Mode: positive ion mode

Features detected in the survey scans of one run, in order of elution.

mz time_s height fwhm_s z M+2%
752.518 815 2.0e0 5 - -
157.092 815 2.0e0 5 - -
128.955 816 1.1e1 5 - -
291.114 816 5.1e0 6 - -
139.021 816 3.0e0 5 - -
436.424 816 2.0e0 4 - -
181.982 816 2.0e0 4 - -
111.829 816 2.0e0 3 - -
115.969 817 3.0e1 8 - -
137.966 817 1.0e1 4 - -
112.119 817 4.1e0 4 - -
426.402 817 3.0e0 8 - -
512.528 817 3.0e0 3 - -
156.993 818 1.1e1 4 - -
149.026 818 6.1e0 6 - -
110.024 818 1.9e1 6 - -
313.271 818 1.0e1 6 - -
141.474 818 3.0e0 8 - -
117.962 819 1.4e1 5 - -
126.958 819 4.1e0 3 - -
112.935 819 2.0e0 4 - -
101.009 819 1.1e1 5 - -
591.127 820 2.0e0 5 - -
183.966 821 1.0e1 5 - -
336.322 821 7.1e0 3 - -
378.359 821 6.1e0 3 - -
484.279 821 5.1e0 3 - -
338.353 821 4.1e0 4 - -
223.993 822 2.3e1 15 - -
154.973 822 1.7e1 4 - -
178.998 822 7.1e0 4 - -
186.981 822 3.2e1 10 - -
539.200 822 2.7e1 6 - -
102.131 822 1.5e1 5 - -
113.513 822 6.9e0 3 - -
536.192 822 6.1e0 5 - -
101.073 823 1.7e1 18 - -
114.020 823 1.0e1 9 - -
488.290 823 4.1e0 4 - -
117.964 824 1.0e1 5 - -
141.991 825 3.0e1 7 - -
167.982 826 5.1e0 4 - -
270.104 826 1.0e1 7 - -
465.272 827 3.5e1 4 - -
183.967 827 9.1e0 4 - -
100.017 827 1.5e1 7 - -
125.971 827 1.0e1 7 - -
160.980 827 7.1e0 5 - -
112.519 828 3.2e1 11 - -
245.889 828 1.7e1 3 - -
140.960 828 8.1e0 6 - -
102.510 828 5.1e0 7 - -
113.018 829 3.6e1 57 - -
108.965 829 4.1e0 4 - -
146.986 829 4.1e0 3 - -
110.021 830 2.1e1 12 - -
113.968 830 1.7e1 5 - -
702.545 830 1.1e1 6 - -
487.359 830 9.0e0 5 - -
128.955 830 7.1e0 6 - -
100.956 830 7.1e0 5 - -
149.031 831 6.1e0 5 - -
482.401 831 5.1e0 5 - -
430.318 831 4.1e0 3 - -
149.987 832 6.1e0 5 - -
408.365 832 6.1e0 4 - -
158.966 832 2.1e1 6 - -
144.988 832 1.5e1 10 - -
466.418 832 7.1e0 4 - -
662.646 832 3.0e0 2 - -
101.968 833 5.1e0 4 - -
101.511 833 1.3e1 6 - -
560.527 833 3.0e0 2 - -
113.966 834 1.6e1 5 - -
337.287 834 1.2e1 4 - -
751.520 834 9.1e0 4 - -
102.038 834 8.1e0 6 - -
185.987 834 8.1e0 4 - -
715.205 834 7.1e0 6 - -
142.992 834 2.1e1 9 - -
223.992 835 2.0e1 6 - -
614.480 835 1.1e1 3 - -
140.471 835 4.1e0 3 - -
266.903 835 3.0e0 5 - -
101.014 835 1.3e1 9 - -
241.889 836 2.4e1 4 - -
338.335 836 8.6e0 4 - -
169.984 836 3.0e0 6 - -
391.303 837 3.0e0 3 - -
101.072 837 1.9e1 9 - -
156.994 837 1.0e1 4 - -
927.268 837 3.0e0 8 - -
108.023 837 3.0e0 7 - -
144.982 838 1.7e1 3 - -
165.999 838 1.4e1 5 - -
540.546 838 3.0e0 3 - -
453.419 838 2.0e0 5 - -
658.512 838 1.1e1 6 - -
790.594 838 8.1e0 4 - -
707.507 838 7.1e0 6 - -
